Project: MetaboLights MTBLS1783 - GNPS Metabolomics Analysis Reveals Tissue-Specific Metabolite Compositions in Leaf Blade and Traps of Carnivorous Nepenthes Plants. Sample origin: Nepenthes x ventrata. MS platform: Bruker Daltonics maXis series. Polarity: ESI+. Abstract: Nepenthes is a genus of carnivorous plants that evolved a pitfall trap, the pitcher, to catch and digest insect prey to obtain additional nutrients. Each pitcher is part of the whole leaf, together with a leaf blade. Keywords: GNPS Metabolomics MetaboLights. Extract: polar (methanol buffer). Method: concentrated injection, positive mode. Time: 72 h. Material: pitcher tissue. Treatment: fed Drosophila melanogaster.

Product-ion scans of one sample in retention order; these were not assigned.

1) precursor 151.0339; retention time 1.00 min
[128.0188,100]
[105.0030,94]
[146.0299,77]
[118.0346,64]
[123.0139,61]
[86.9927,49]
[66.0187,46]
[110.0087,41]
[100.0238,41]
[82.0146,23]
[124.0126,17]
[68.9819,16]
[83.0144,16]
[147.0294,13]
[129.0184,12]
[87.9934,11]
[106.0041,11]
[96.9888,10]
[111.0082,7]
[101.0256,6]
[67.0188,6]
[102.0211,6]

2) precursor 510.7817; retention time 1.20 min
[122.9240,100]
[274.8722,68]
[276.8687,17]
[124.9245,11]
[258.9006,10]
[288.8746,10]
[190.9115,10]
[206.8868,9]
[290.8513,9]
[292.8481,7]
[237.9076,7]
[208.8842,6]
[238.9050,6]
[306.8917,5]
[106.9491,5]
[298.9627,5]
[72.8760,4]
[188.9447,4]
[292.9474,4]
[162.1457,3]
[358.8591,3]
[360.9061,3]

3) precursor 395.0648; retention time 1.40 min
[275.0239,100]
[82.9973,47]
[287.0235,38]
[127.0244,36]
[187.0453,34]
[101.0070,31]
[169.0333,31]
[155.0164,30]
[113.0072,29]
[203.0410,28]
[125.0074,28]
[137.0184,22]
[171.0135,22]
[143.0175,22]
[293.0359,22]
[225.0230,20]
[131.0169,19]
[257.0148,18]
[173.0314,17]
[305.0347,16]
[109.0137,16]
[199.0455,15]

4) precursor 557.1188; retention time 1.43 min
[557.1190,100]
[169.0350,33]
[377.0582,32]
[395.0643,24]
[245.0538,24]
[185.0270,22]
[167.0168,21]
[277.0785,20]
[155.0167,19]
[246.0495,19]
[170.0365,17]
[275.0647,17]
[277.0230,15]
[247.0475,15]
[264.8948,15]
[456.9957,14]
[51.0188,14]
[181.0353,14]
[247.0122,14]
[287.0159,13]
[265.0544,13]
[183.0507,13]

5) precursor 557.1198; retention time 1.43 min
[557.1198,100]
[377.0595,40]
[395.0689,37]
[143.0169,31]
[155.0195,30]
[245.0496,30]
[169.0377,25]
[275.0613,23]
[275.0240,22]
[167.0195,18]
[187.0437,18]
[185.0305,18]
[539.1070,18]
[305.0331,17]
[170.0350,16]
[171.0322,15]
[271.0681,15]
[287.0217,15]
[396.0769,14]
[181.0363,14]
[138.0199,13]
[397.0715,13]

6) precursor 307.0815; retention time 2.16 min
[84.0452,100]
[130.0497,55]
[111.0009,30]
[189.0045,28]
[131.0523,20]
[76.0207,20]
[167.0113,20]
[177.0322,18]
[92.0160,16]
[165.9982,15]
[153.0125,14]
[231.0440,13]
[100.0217,11]
[94.9884,11]
[74.0051,10]
[83.9835,9]
[107.0163,9]
[115.9939,9]
[291.0715,9]
[76.0405,9]
[129.0162,9]
[179.9988,8]

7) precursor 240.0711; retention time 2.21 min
[115.0380,100]
[87.0430,82]
[45.0332,78]
[58.0685,57]
[84.0873,57]
[205.0298,51]
[206.0421,49]
[207.9844,49]
[129.1219,48]
[196.0941,47]
[70.0715,44]
[99.0987,43]
[163.0045,43]
[167.1131,43]
[179.0284,39]
[119.9691,32]

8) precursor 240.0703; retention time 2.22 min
[115.0409,100]
[205.0331,89]
[95.0124,80]
[55.0167,78]
[98.0951,77]
[84.0806,71]
[120.0106,71]
[83.0137,68]
[165.0121,60]
[170.1054,58]
[139.0320,55]
[167.0312,55]
[149.0583,52]
[223.0622,52]
[58.0671,51]
[89.0289,48]
[196.1011,48]
[68.0235,45]
[98.1115,43]

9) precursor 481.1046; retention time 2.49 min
[352.0610,100]
[122.0255,55]
[130.0505,38]
[231.0445,35]
[481.1060,34]
[84.0446,29]
[171.0739,26]
[158.0256,25]
[154.0489,24]
[102.0542,16]
[55.0167,16]
[234.0387,15]
[184.0567,14]
[353.0628,14]
[142.0287,13]
[463.0930,13]
[128.0724,13]
[185.0351,13]
[199.0705,13]
[76.0234,12]
[244.9839,12]
[160.8497,12]

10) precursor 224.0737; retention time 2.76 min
[143.0333,100]
[157.0123,11]
[101.0230,11]
[68.9966,10]
[124.9530,9]
[77.0371,9]
[92.9905,9]
[129.0194,8]
[139.0035,7]
[75.0320,7]
[143.0678,6]
[171.0254,5]
[141.9683,4]
[208.0354,4]

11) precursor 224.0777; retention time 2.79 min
[143.0336,100]
[68.9969,29]
[119.0336,14]
[144.0391,12]
[78.0411,11]
[116.9831,10]
[131.0257,9]
[147.0320,9]
[92.0607,7]
[121.0543,7]
[101.0199,7]
[171.0263,7]
[87.0046,6]
[139.0020,6]
[74.0467,6]
[108.9611,6]
[173.0376,5]
[129.0162,4]

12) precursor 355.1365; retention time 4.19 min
[175.0762,100]
[147.0800,93]
[193.0858,55]
[119.0841,30]
[194.0862,19]
[133.0655,10]
[148.0822,9]
[81.0308,9]
[120.0903,9]
[176.0780,9]
[177.0808,7]
[92.0569,7]
[129.0732,6]
[175.1000,6]
[109.0233,5]
[118.1582,5]
[107.0457,5]
[128.0579,4]

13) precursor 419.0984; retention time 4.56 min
[287.0537,100]
[288.0590,31]
[85.0275,16]
[185.0556,12]
[177.0511,11]
[90.8818,9]
[200.0403,7]
[269.0485,7]
[286.9922,7]
[137.0585,6]
[213.0558,6]
[241.0573,6]
[287.1157,6]
[267.0491,5]

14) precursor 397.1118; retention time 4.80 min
[235.0598,100]
[236.0628,17]
[151.0396,11]
[193.0481,10]
[395.1333,7]
[191.0681,7]
[161.0588,7]
[217.0540,7]
[135.0789,6]
[190.0636,6]
[185.0419,4]
[224.0043,4]
[379.0019,4]
[127.0499,3]
[117.0728,3]
[105.9292,3]
[242.9896,3]
[313.9880,3]
[327.1225,3]
[317.9637,2]
[365.1197,2]
[109.0662,2]

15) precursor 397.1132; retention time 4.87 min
[235.0597,100]
[151.0399,19]
[236.0621,13]
[190.0608,11]
[217.0488,10]
[145.0622,8]
[71.0538,5]
[135.0794,5]
[192.8755,4]
[191.0690,4]
[201.0547,4]
[237.0676,4]
[192.0106,4]
[81.0779,4]
[231.8427,3]
[161.0614,3]
[184.9820,3]
[365.0480,3]
[187.9811,3]
[193.0468,3]
[259.0573,2]

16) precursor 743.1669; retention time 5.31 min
[139.0384,100]
[743.1669,24]
[283.0582,18]
[271.0651,17]
[259.0596,16]
[301.0698,14]
[439.1022,12]
[255.0625,11]
[287.0532,10]
[245.0426,9]
[286.0787,8]
[135.0456,8]
[497.4129,8]
[123.0423,8]
[179.0337,8]
[201.0487,8]
[241.0587,8]
[243.0607,8]
[421.0879,8]
[277.0053,7]
[299.0538,7]
[136.0608,7]

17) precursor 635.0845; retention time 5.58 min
[343.9964,100]
[345.0041,80]
[483.0392,40]
[482.0213,27]
[497.0510,23]
[123.0437,14]
[635.0876,14]
[319.0102,13]
[326.9964,13]
[363.0158,13]
[224.9820,12]
[237.9488,11]
[314.9980,10]
[342.9874,10]
[302.9922,8]
[316.0056,8]
[633.1761,8]
[222.9602,8]
[357.0119,8]
[492.0406,8]
[203.0466,7]
[264.9738,7]

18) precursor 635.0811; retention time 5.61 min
[343.9966,100]
[345.0049,76]
[635.0902,24]
[484.0354,21]
[483.0388,19]
[326.9884,19]
[329.0130,18]
[496.0488,16]
[481.0420,15]
[501.0518,15]
[301.9827,14]
[222.9657,14]
[346.0038,13]
[233.9754,13]
[497.0580,13]
[317.0101,13]
[363.0241,13]
[315.9999,11]
[482.0261,10]
[225.9771,10]
[426.0771,10]
[123.0435,9]

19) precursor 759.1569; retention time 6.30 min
[407.0388,100]
[302.9939,57]
[597.1006,38]
[435.0547,30]
[342.0101,20]
[341.0141,20]
[408.0444,19]
[417.0453,17]
[260.9852,17]
[305.0115,14]
[278.9945,13]
[263.0019,12]
[405.0455,12]
[436.0567,11]
[759.1567,11]
[409.0485,10]
[272.9961,10]
[569.0919,10]
[329.0093,9]
[304.0017,9]
[598.1057,9]
[244.9895,9]

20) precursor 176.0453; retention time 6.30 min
[176.0472,100]
[91.0515,23]
[102.0445,23]
[147.0424,20]
[130.0405,19]
[148.0537,16]
[138.9980,16]
[101.8701,12]
[110.0587,11]
[47.9002,11]
[77.0386,11]
[65.0376,11]
[131.0480,11]
[132.0511,9]
[121.0252,8]
[105.0425,8]
[56.0481,7]
[120.0572,7]
[74.0233,7]
[119.0577,7]
[158.0341,6]

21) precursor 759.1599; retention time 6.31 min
[407.0407,100]
[597.1045,48]
[302.9960,40]
[305.0101,35]
[341.0096,30]
[435.0573,24]
[408.0453,18]
[304.0039,14]
[598.1004,12]
[329.0128,11]
[260.9832,10]
[409.0490,10]
[347.0272,9]
[436.0556,9]
[261.9904,9]
[406.0389,8]
[262.9993,7]
[315.0004,7]
[234.9874,7]
[596.0992,7]
[417.0377,6]
[405.0583,6]

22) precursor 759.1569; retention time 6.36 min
[407.0445,100]
[302.9950,67]
[597.1024,39]
[341.0115,38]
[435.0510,30]
[408.0413,28]
[305.0090,21]
[262.9981,18]
[260.9846,12]
[417.0393,11]
[598.1108,9]
[273.9984,8]
[436.0523,7]
[276.9777,7]
[405.0477,7]
[409.0477,7]
[329.0171,7]
[425.0478,7]
[278.9931,7]
[249.0577,6]
[306.0128,6]
[759.1559,6]

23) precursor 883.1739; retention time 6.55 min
[153.0189,100]
[271.0595,53]
[409.0870,39]
[272.0609,30]
[151.0381,29]
[259.0592,28]
[123.0429,26]
[247.0590,23]
[287.0556,21]
[393.0924,20]
[410.0953,19]
[563.1193,19]
[283.0587,19]
[443.0949,18]
[394.1027,18]
[883.1765,17]
[564.1326,15]
[441.0883,15]
[288.0613,14]
[301.0697,12]
[304.0492,10]
[303.0503,9]

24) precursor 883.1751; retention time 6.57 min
[153.0181,100]
[271.0602,42]
[409.0920,38]
[287.0576,25]
[259.0597,18]
[123.0428,18]
[247.0588,17]
[283.0619,17]
[441.0815,15]
[563.1196,11]
[303.0496,11]
[139.0415,9]
[393.0961,9]
[260.0610,9]
[299.0544,8]
[410.0988,8]
[442.0932,8]
[272.0593,7]
[394.1028,7]
[331.0471,7]
[443.0934,7]
[883.1836,7]

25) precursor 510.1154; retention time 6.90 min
[153.0183,100]
[123.0443,59]
[176.0267,17]
[151.0353,16]
[273.0593,16]
[154.0210,15]
[350.0947,13]
[177.0215,13]
[282.0650,13]
[259.0656,13]
[253.0463,13]
[247.0610,12]
[107.0127,12]
[206.0412,11]
[347.0457,11]
[168.0337,10]
[255.0336,10]
[403.0921,10]
[127.0526,10]
[127.0396,10]
[247.1329,10]
[109.0297,9]

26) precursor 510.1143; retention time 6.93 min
[153.0175,100]
[123.0434,73]
[273.0556,39]
[264.0510,17]
[282.0612,17]
[127.0377,17]
[139.0390,13]
[163.0394,13]
[147.0432,12]
[427.1051,12]
[179.0350,12]
[245.0439,11]
[340.0742,11]
[149.0235,11]
[154.0374,8]
[247.0560,7]
[406.0672,7]
[209.0362,7]
[200.0243,7]
[175.0149,7]
[206.0426,7]
[150.0258,7]

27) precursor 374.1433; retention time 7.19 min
[149.0230,100]
[195.0645,16]
[177.0553,11]
[150.0273,11]
[196.0687,6]

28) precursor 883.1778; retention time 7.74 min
[153.0181,100]
[271.0605,48]
[247.0636,23]
[409.0943,21]
[163.0358,17]
[123.0443,17]
[123.0607,15]
[272.0600,14]
[441.0721,14]
[563.1268,12]
[434.1056,11]
[394.1081,10]
[259.0581,10]
[257.0464,9]
[331.0347,9]
[561.0945,9]
[421.0913,9]
[284.0655,9]
[417.0818,9]
[299.0513,8]
[229.0480,8]
[300.0609,8]

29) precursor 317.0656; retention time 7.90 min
[317.0670,100]
[217.0486,14]
[230.0606,14]
[245.0449,13]
[153.0187,12]
[92.0229,11]
[172.0503,10]
[93.0336,9]
[229.0511,9]
[129.0745,9]
[228.0382,8]
[185.0551,8]
[189.0547,8]
[231.0587,8]
[301.0337,8]
[217.0700,8]
[178.0285,8]
[200.0480,8]
[227.0742,7]
[285.0415,7]
[183.0384,7]
[124.0162,7]

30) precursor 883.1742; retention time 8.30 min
[153.0182,100]
[271.0592,65]
[247.0619,36]
[441.0871,29]
[123.0413,20]
[163.0386,19]
[295.0621,18]
[331.0472,15]
[289.0743,14]
[151.0387,14]
[883.1782,11]
[409.0928,11]
[421.0960,10]
[139.0403,10]
[287.0541,9]
[259.0622,8]
[303.0550,7]
[442.0984,7]
[155.0227,7]
[297.0275,7]
[179.0332,6]
[299.0524,6]

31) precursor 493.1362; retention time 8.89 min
[316.0549,100]
[331.0819,75]
[332.0850,12]
[493.1432,11]
[288.0575,9]
[431.0877,9]
[302.0564,9]
[312.1043,9]
[347.0649,9]
[275.0477,8]
[323.0568,6]
[301.0405,5]
[315.0480,5]
[318.9122,5]

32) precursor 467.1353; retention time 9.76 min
[139.0381,100]
[177.0531,34]
[123.0424,24]
[145.0306,12]
[305.0880,11]
[273.0793,8]
[131.0535,6]
[139.9523,6]
[420.2332,6]

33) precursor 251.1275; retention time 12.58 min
[117.0555,100]
[57.0357,15]
[105.0456,12]
[107.0489,11]
[118.0568,11]
[112.9928,10]
[160.9085,9]
[224.1527,9]
[78.0404,8]
[135.0755,8]
[131.0712,7]

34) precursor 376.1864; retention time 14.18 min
[361.1640,100]
[213.0911,54]
[119.0499,30]
[362.1664,19]
[91.0530,14]
[189.0032,9]
[127.0365,8]
[171.0407,8]
[195.0780,7]
[170.9712,7]
[214.0900,7]
[177.0679,7]
[330.0631,7]
[361.1986,7]
[45.0325,6]
[133.9739,6]
[167.0843,6]
[284.8519,6]
[135.0786,6]
[171.0789,6]
[287.1353,6]
[363.3778,5]

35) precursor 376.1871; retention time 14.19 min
[213.0889,100]
[361.1624,81]
[119.0502,73]
[214.0959,21]
[362.1729,19]
[287.1274,14]
[166.0734,10]
[73.8870,9]
[165.0691,9]
[196.0895,9]
[158.9670,8]
[197.0639,8]
[57.0425,7]
[182.0750,7]
[195.0805,7]
[211.0710,7]
[57.0334,7]
[177.0700,7]
[360.8900,6]
[91.0508,5]
[360.7139,5]
[157.0650,5]

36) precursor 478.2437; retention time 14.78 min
[117.0534,100]
[135.0810,38]
[251.1274,34]
[173.0966,13]
[136.0842,13]
[152.0573,10]
[306.8224,8]
[107.0462,8]
[147.0817,8]
[199.9099,7]
[113.0528,7]
[161.0926,7]
[323.1646,6]
[324.1026,6]
[209.1165,6]
[252.1304,6]
[309.2173,6]
[210.1167,6]
[191.1035,5]
[254.1022,5]
[303.0553,5]
[371.1769,5]

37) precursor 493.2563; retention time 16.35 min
[135.0808,100]
[107.0507,20]
[209.1143,20]
[325.1808,12]
[493.2636,12]
[173.0932,11]
[161.0946,9]
[136.0839,9]
[406.0151,8]
[234.1004,8]
[135.0005,8]
[232.9567,8]
[433.7708,7]
[327.1871,7]
[180.0783,7]
[491.4250,6]
[191.1052,6]
[120.0540,6]
[133.0640,6]
[137.0840,5]
[211.1142,5]
[475.2460,5]

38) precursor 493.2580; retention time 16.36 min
[135.0798,100]
[493.2527,38]
[107.0485,30]
[209.1164,30]
[325.1804,15]
[210.1216,11]
[115.0007,10]
[174.1026,10]
[119.0863,10]
[431.3852,10]
[45.0334,9]
[135.1035,9]
[173.0939,8]
[197.8527,8]
[241.1398,7]
[139.0364,7]
[147.0831,7]
[191.1051,6]
[203.1093,5]
[326.1836,5]
[163.0734,5]
[237.8554,5]

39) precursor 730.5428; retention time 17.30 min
[184.0734,100]
[730.5320,10]
[163.0415,10]
[125.0003,9]
[123.0454,8]
[166.0609,8]
[575.5096,6]
[583.6633,5]
[427.1100,5]
[364.8796,4]
[476.3040,4]
[343.2426,4]

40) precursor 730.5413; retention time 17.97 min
[184.0737,100]
[185.0756,16]
[730.5425,13]
[124.9993,9]
[86.0957,6]
[87.0998,6]
[106.0764,6]
[184.1703,6]
[181.8309,5]
[523.0226,5]
[166.0634,4]
[259.0518,4]
[494.3010,4]

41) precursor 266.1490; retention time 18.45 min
[98.9838,100]
[84.0433,23]
[170.0571,14]
[57.0708,11]
[167.0991,10]
[109.1071,9]
[130.0237,9]
[58.0400,8]
[56.9650,7]
[205.9219,7]
[225.1299,7]
[81.0673,6]
[101.0761,6]
[118.0649,6]
[162.9908,6]

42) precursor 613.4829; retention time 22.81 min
[613.4850,100]
[89.0591,27]
[123.1157,27]
[93.0691,21]
[147.1176,19]
[275.1973,18]
[139.1113,17]
[159.1181,17]
[299.2773,17]
[130.0747,14]
[165.1673,14]
[93.0882,14]
[227.1743,14]
[111.0827,14]
[361.2729,14]
[430.3230,14]
[149.1360,13]
[69.0690,12]
[223.1734,12]
[335.2603,12]
[143.0853,12]
[173.1298,12]

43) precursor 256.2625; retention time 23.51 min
[256.2661,100]
[159.1352,13]
[88.0750,11]
[149.0219,11]
[131.0841,11]
[117.1077,10]
[81.0688,8]
[91.0549,8]
[153.1249,8]
[71.0860,7]
[78.9836,7]
[57.0693,7]
[117.0678,7]
[230.8683,7]
[57.0819,6]
[84.0880,6]
[74.0598,6]
[107.0839,5]
[114.0893,5]
[128.0650,5]

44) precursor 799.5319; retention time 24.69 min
[799.5331,100]
[520.3004,17]
[521.3191,13]
[521.4363,12]
[115.0376,9]
[150.1376,9]
[101.0227,9]
[69.0693,9]
[203.0491,8]
[263.2489,8]
[337.2755,7]
[326.0956,7]
[187.1463,6]
[519.2902,6]
[497.3186,6]
[121.0970,5]
[262.2218,5]
[325.1274,5]

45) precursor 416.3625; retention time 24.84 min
[151.0750,100]
[416.3633,11]
[123.0789,11]
[152.0796,10]
[191.1067,9]
[122.0716,6]
[95.0861,6]
[123.1144,4]
[107.0505,3]
[57.0708,3]
[149.0216,3]
[159.1161,3]
[119.0906,3]
[159.0803,3]
[233.1592,3]
[83.0872,3]
[105.0709,3]
[177.0883,3]
[58.0717,3]
[164.0826,3]
[177.9751,3]
[117.0937,2]

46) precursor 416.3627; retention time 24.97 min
[151.0746,100]
[416.3626,21]
[152.0782,17]
[123.0793,9]
[191.1058,8]
[177.0896,8]
[150.0666,7]
[95.0852,5]
[111.0433,5]
[149.0183,4]
[122.0728,4]
[55.0533,4]
[57.0697,4]
[187.1111,3]
[111.1142,3]
[135.1161,3]
[121.0664,3]
[145.0988,3]
[77.0362,3]
[105.0677,2]
[116.8691,2]
[61.0302,2]

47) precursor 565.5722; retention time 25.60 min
[282.2812,100]
[310.3109,52]
[565.5662,32]
[299.3022,18]
[309.3334,18]
[311.3102,18]
[139.0410,15]
[80.0246,13]
[210.1961,11]
[327.3347,11]
[484.7651,11]
[149.1149,10]
[476.3713,10]
[245.9203,9]
[281.3000,9]
[547.5510,9]
[283.2878,9]
[312.3183,8]
[137.0586,8]
[151.0777,8]
[563.3726,8]
[113.1349,8]

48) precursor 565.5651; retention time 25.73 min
[310.3096,100]
[282.2759,93]
[565.5701,54]
[299.3031,36]
[283.2838,36]
[319.8311,15]
[311.3089,13]
[57.0716,12]
[437.0189,11]
[271.2218,10]
[173.1265,10]
[309.3340,10]
[324.2520,10]
[233.1336,9]
[137.0941,9]
[284.9266,9]
[161.0014,9]
[328.3359,9]
[95.0146,8]
[285.2773,8]
[499.0200,8]
[194.1078,7]

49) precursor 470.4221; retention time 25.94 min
[270.2412,100]
[106.0856,16]
[226.2157,13]
[227.1991,10]
[45.0353,8]
[88.0782,7]
[470.4182,7]
[409.2875,6]
[468.4053,6]
[95.0840,6]
[96.0869,6]
[290.9031,5]
[159.0897,5]
[204.0166,5]
[271.2408,5]
[161.1767,5]
[288.2601,5]
[106.0631,5]
[283.1741,5]
[262.1164,4]
[106.8745,4]
[401.2151,4]

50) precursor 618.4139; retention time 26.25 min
[336.1240,100]
[618.4152,89]
[337.1257,21]
[177.0555,13]
[200.0698,12]
[308.1281,8]
[164.0696,8]
[145.0294,7]
[121.1039,6]
[604.3911,6]
[308.0977,6]
[598.9178,5]
[303.0887,5]
[95.0847,5]
[601.4012,5]
[600.4043,5]
[176.0727,5]
[109.1020,4]
[487.2032,4]
[603.3961,4]
[318.1101,4]
[81.0743,4]

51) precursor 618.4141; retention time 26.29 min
[618.4172,100]
[336.1243,68]
[337.1223,20]
[200.0716,13]
[308.1281,8]
[318.1115,7]
[95.0838,7]
[600.3995,6]
[188.0707,6]
[290.1133,5]
[133.0849,4]
[164.0863,4]
[69.0689,4]
[335.3000,4]
[324.1149,4]
[93.0680,4]
[243.0885,4]
[297.2896,4]
[107.0832,4]
[121.0982,4]
[226.0823,4]
[601.4054,4]

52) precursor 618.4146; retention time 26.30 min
[336.1216,100]
[618.4148,90]
[337.1265,19]
[200.0719,10]
[282.1143,8]
[600.3992,8]
[318.1096,7]
[561.2512,6]
[188.0708,6]
[339.2870,6]
[533.2551,6]
[320.1028,5]
[338.1334,5]
[309.1281,5]
[243.0354,5]
[321.1270,4]
[133.0692,4]
[165.0801,4]
[107.0490,4]
[215.1753,4]
[259.2104,4]
[372.3248,4]

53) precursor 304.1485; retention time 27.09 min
[237.1194,100]
[200.0829,21]
[244.1276,16]
[230.1291,10]
[258.1244,8]
[274.1346,7]
[193.0773,7]
[238.1224,6]
[201.0907,6]
[206.0843,5]
[215.0887,5]
[174.0717,5]
[260.1384,5]
[194.0651,4]
[235.1204,4]
[194.0862,4]
[218.0772,4]
[188.0889,4]
[154.0624,3]
[270.1130,3]
[209.1033,3]
[202.0843,3]

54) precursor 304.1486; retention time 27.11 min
[237.1198,100]
[244.1280,16]
[207.0898,7]
[245.1359,7]
[230.1293,6]
[238.1254,5]
[194.0812,5]
[249.1202,5]
[201.0914,5]
[214.0859,4]
[274.1392,4]
[168.0785,4]
[260.1375,4]
[200.0841,4]
[182.0789,3]
[129.0578,3]
[186.0677,3]
[193.0784,3]
[215.1048,3]
[222.0987,3]
[192.0718,3]
[258.1283,3]

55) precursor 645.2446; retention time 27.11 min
[645.2443,100]
[45.0335,14]
[125.1149,14]
[165.1188,12]
[334.1081,9]
[616.3873,9]
[97.1012,9]
[125.0586,9]
[121.0998,9]
[93.0703,8]
[580.3840,8]
[99.1194,8]
[133.0853,7]
[123.1206,7]
[167.0709,6]
[475.3378,6]
[643.5213,6]
[277.1569,5]
[112.0469,5]
